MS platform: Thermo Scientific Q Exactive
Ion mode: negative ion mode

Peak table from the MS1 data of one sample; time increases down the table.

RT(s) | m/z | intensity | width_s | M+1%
851 | 96.976 | 4.6e5 | 23 | -
851 | 310.998 | 4.3e5 | 7 | -
851 | 660.958 | 3.3e5 | 10 | -
851 | 98.972 | 3.2e5 | 10 | -
851 | 287.099 | 2.5e5 | 8 | -
851 | 579.026 | 2.5e5 | 10 | -
851 | 554.061 | 2.3e5 | 8 | -
851 | 288.083 | 1.9e5 | 8 | -
851 | 236.861 | 1.9e5 | 23 | -
851 | 132.923 | 1.7e5 | 10 | -
851 | 296.882 | 1.6e5 | 18 | -
851 | 351.036 | 1.6e5 | 8 | -
851 | 160.949 | 1.5e5 | 18 | -
851 | 561.954 | 1.5e5 | 10 | -
851 | 616.982 | 1.4e5 | 8 | -
851 | 619.992 | 1.3e5 | 8 | -
851 | 360.984 | 1.2e5 | 10 | -
851 | 160.892 | 1.1e5 | 22 | -
851 | 289.009 | 1.0e5 | 10 | -
851 | 146.028 | 1.0e5 | 17 | -
851 | 621.998 | 9.7e4 | 8 | -
851 | 257.114 | 9.3e4 | 7 | -
853 | 173.009 | 5.0e5 | 8 | -
853 | 136.024 | 4.3e5 | 8 | -
853 | 159.939 | 3.7e5 | 20 | -
853 | 180.077 | 3.1e5 | 23 | -
853 | 174.934 | 2.8e5 | 17 | -
853 | 136.088 | 2.7e5 | 20 | -
853 | 582.036 | 2.5e5 | 10 | -
853 | 131.035 | 2.0e5 | 18 | -
853 | 129.019 | 2.0e5 | 15 | -
853 | 156.944 | 1.8e5 | 17 | -
853 | 192.957 | 1.8e5 | 25 | -
853 | 72.993 | 1.6e5 | 18 | -
853 | 118.926 | 1.5e5 | 8 | -
853 | 169.985 | 1.5e5 | 26 | -
853 | 584.043 | 1.4e5 | 8 | -
853 | 229.093 | 1.1e5 | 12 | -
853 | 181.045 | 9.6e4 | 7 | -
853 | 290.515 | 9.5e4 | 7 | -
855 | 413.170 | 6.7e5 | 15 | -
855 | 463.977 | 4.4e5 | 17 | -
855 | 115.920 | 2.6e5 | 22 | -
855 | 511.146 | 1.6e5 | 13 | -
855 | 451.126 | 1.6e5 | 12 | -
855 | 412.166 | 1.3e5 | 15 | -
855 | 162.893 | 1.3e5 | 26 | -
856 | 463.036 | 7.9e5 | 15 | 16
856 | 353.149 | 7.0e5 | 17 | -
856 | 535.083 | 3.3e5 | 18 | 43
856 | 500.992 | 2.2e5 | 16 | -
856 | 71.013 | 1.6e5 | 15 | -
856 | 652.170 | 1.5e5 | 10 | -
856 | 508.218 | 1.4e5 | 10 | -
856 | 94.030 | 1.3e5 | 15 | -
856 | 610.089 | 1.2e5 | 8 | -
856 | 352.145 | 1.2e5 | 13 | -
858 | 122.024 | 5.2e5 | 12 | -
858 | 725.011 | 3.3e5 | 10 | 26
858 | 145.014 | 1.2e5 | 14 | -
858 | 207.113 | 1.1e5 | 8 | -
858 | 251.103 | 1.1e5 | 8 | -
860 | 466.106 | 4.5e5 | 10 | 22
860 | 239.016 | 3.9e5 | 22 | -
860 | 492.652 | 2.4e5 | 8 | 53
860 | 133.064 | 2.2e5 | 12 | -
860 | 705.020 | 1.7e5 | 8 | -
860 | 168.043 | 1.7e5 | 12 | -
860 | 485.663 | 1.5e5 | 7 | -
860 | 325.044 | 1.4e5 | 13 | -
860 | 270.003 | 1.1e5 | 25 | -
860 | 149.024 | 9.3e4 | 95 | -
861 | 333.028 | 7.4e5 | 10 | 23
861 | 667.063 | 7.1e5 | 10 | 31
861 | 78.959 | 5.8e5 | 7 | -
861 | 334.025 | 3.2e5 | 10 | 26
861 | 111.008 | 2.6e5 | 10 | -
861 | 294.179 | 2.2e5 | 17 | -
861 | 273.001 | 2.1e5 | 10 | -
861 | 156.925 | 2.1e5 | 13 | -
861 | 365.051 | 1.6e5 | 26 | -
861 | 780.023 | 1.5e5 | 8 | -
861 | 554.121 | 1.5e5 | 10 | -
861 | 416.144 | 1.2e5 | 15 | -
861 | 369.590 | 1.2e5 | 10 | -
861 | 147.029 | 9.7e4 | 14 | -
861 | 362.050 | 9.3e4 | 12 | -
863 | 543.943 | 5.6e5 | 8 | -
863 | 289.115 | 5.3e5 | 8 | 12
863 | 587.978 | 3.5e5 | 10 | 29
863 | 279.021 | 3.1e5 | 12 | -
863 | 157.051 | 2.5e5 | 7 | -
863 | 709.038 | 2.1e5 | 7 | -
863 | 96.969 | 1.9e5 | 20 | -
863 | 262.032 | 1.5e5 | 12 | -
865 | 671.082 | 5.9e5 | 8 | 27
865 | 99.926 | 5.6e5 | 18 | -
865 | 263.475 | 4.6e5 | 13 | 27
865 | 114.934 | 4.2e5 | 18 | -
865 | 293.486 | 2.8e5 | 10 | -
865 | 336.970 | 2.4e5 | 8 | -
865 | 278.929 | 2.2e5 | 8 | -
865 | 294.960 | 1.8e5 | 7 | -
865 | 360.932 | 1.4e5 | 5 | -
865 | 252.490 | 1.3e5 | 11 | -
865 | 259.022 | 1.1e5 | 12 | -
865 | 236.105 | 9.8e4 | 27 | -
866 | 172.957 | 7.6e5 | 6 | -
866 | 262.955 | 6.1e5 | 8 | -
866 | 335.037 | 5.3e5 | 6 | -
866 | 447.062 | 4.3e5 | 10 | -
866 | 154.947 | 4.0e5 | 5 | -
866 | 236.952 | 3.7e5 | 15 | -
866 | 196.983 | 3.5e5 | 10 | -
866 | 693.063 | 3.4e5 | 6 | -
866 | 328.058 | 3.1e5 | 11 | -
866 | 317.057 | 2.5e5 | 6 | -
866 | 118.927 | 2.3e5 | 12 | -
866 | 76.970 | 2.1e5 | 13 | -
866 | 565.925 | 1.9e5 | 6 | -
866 | 418.973 | 1.8e5 | 10 | -
866 | 232.979 | 1.8e5 | 5 | -
866 | 376.963 | 1.8e5 | 6 | -
866 | 764.049 | 1.8e5 | 8 | -
866 | 347.045 | 1.5e5 | 10 | -
866 | 156.001 | 1.4e5 | 26 | -
866 | 326.042 | 1.4e5 | 6 | -
866 | 220.944 | 1.3e5 | 6 | -
866 | 211.001 | 1.3e5 | 8 | -
866 | 95.980 | 1.1e5 | 20 | -
868 | 146.966 | 7.2e5 | 6 | -
868 | 677.090 | 6.7e5 | 12 | 25
868 | 344.958 | 4.8e5 | 7 | -
868 | 224.165 | 3.5e5 | 6 | -
868 | 448.003 | 3.4e5 | 13 | -
868 | 176.983 | 3.2e5 | 12 | -
868 | 281.107 | 3.1e5 | 7 | -
868 | 166.983 | 2.5e5 | 11 | -
868 | 283.028 | 2.3e5 | 25 | -
868 | 154.123 | 2.0e5 | 6 | -
868 | 609.960 | 1.8e5 | 9 | -
868 | 530.006 | 1.7e5 | 12 | -
868 | 176.044 | 1.5e5 | 10 | -
868 | 328.048 | 1.2e5 | 5 | -
868 | 647.928 | 1.2e5 | 6 | -
868 | 458.966 | 9.8e4 | 6 | -
868 | 548.956 | 9.4e4 | 9 | -
869 | 549.951 | 6.7e5 | 13 | -
869 | 426.960 | 4.2e5 | 10 | -
869 | 368.051 | 3.8e5 | 11 | -
869 | 204.970 | 3.8e5 | 8 | -
869 | 217.003 | 2.2e5 | 16 | -
869 | 137.027 | 2.0e5 | 9 | -
869 | 178.962 | 1.4e5 | 9 | -
869 | 119.058 | 1.4e5 | 12 | -
869 | 228.118 | 1.3e5 | 34 | -
869 | 500.976 | 1.3e5 | 7 | -
869 | 434.948 | 1.0e5 | 8 | -
869 | 117.001 | 9.9e4 | 7 | -
869 | 183.013 | 9.8e4 | 8 | -
869 | 181.042 | 9.4e4 | 13 | -
871 | 442.992 | 7.7e5 | 10 | -
871 | 200.053 | 6.5e5 | 10 | -
871 | 120.016 | 5.6e5 | 18 | -
871 | 368.976 | 4.9e5 | 12 | -
871 | 590.966 | 4.5e5 | 13 | -
871 | 286.973 | 4.2e5 | 8 | -
871 | 121.014 | 4.1e5 | 9 | -
871 | 197.048 | 3.6e5 | 10 | -
871 | 759.092 | 3.4e5 | 9 | -
871 | 713.958 | 2.8e5 | 9 | -
871 | 215.015 | 2.1e5 | 7 | -
871 | 841.095 | 1.6e5 | 12 | -
871 | 282.056 | 1.4e5 | 8 | -
871 | 365.031 | 1.4e5 | 8 | -
871 | 202.015 | 1.4e5 | 6 | -
871 | 227.005 | 1.4e5 | 13 | -
871 | 258.986 | 1.4e5 | 7 | -
871 | 267.090 | 1.4e5 | 8 | -
871 | 606.997 | 1.3e5 | 5 | -
871 | 504.942 | 1.3e5 | 6 | -
871 | 198.074 | 1.2e5 | 14 | -
871 | 179.115 | 1.1e5 | 5 | -
871 | 181.087 | 1.1e5 | 12 | -
872 | 450.979 | 4.4e5 | 14 | -
872 | 631.954 | 4.3e5 | 21 | -
872 | 340.050 | 1.8e5 | 25 | -
872 | 236.015 | 1.8e5 | 8 | -
872 | 352.212 | 1.4e5 | 27 | -
872 | 118.975 | 1.2e5 | 23 | -
872 | 136.991 | 1.0e5 | 25 | -
873 | 672.969 | 5.3e5 | 13 | -
873 | 754.973 | 3.7e5 | 15 | -
873 | 524.994 | 3.1e5 | 10 | -
873 | 225.994 | 2.9e5 | 13 | -
873 | 664.982 | 2.5e5 | 5 | -
873 | 598.954 | 2.3e5 | 8 | -
873 | 635.963 | 1.5e5 | 9 | -
873 | 795.958 | 1.5e5 | 11 | -
873 | 602.484 | 1.5e5 | 6 | -
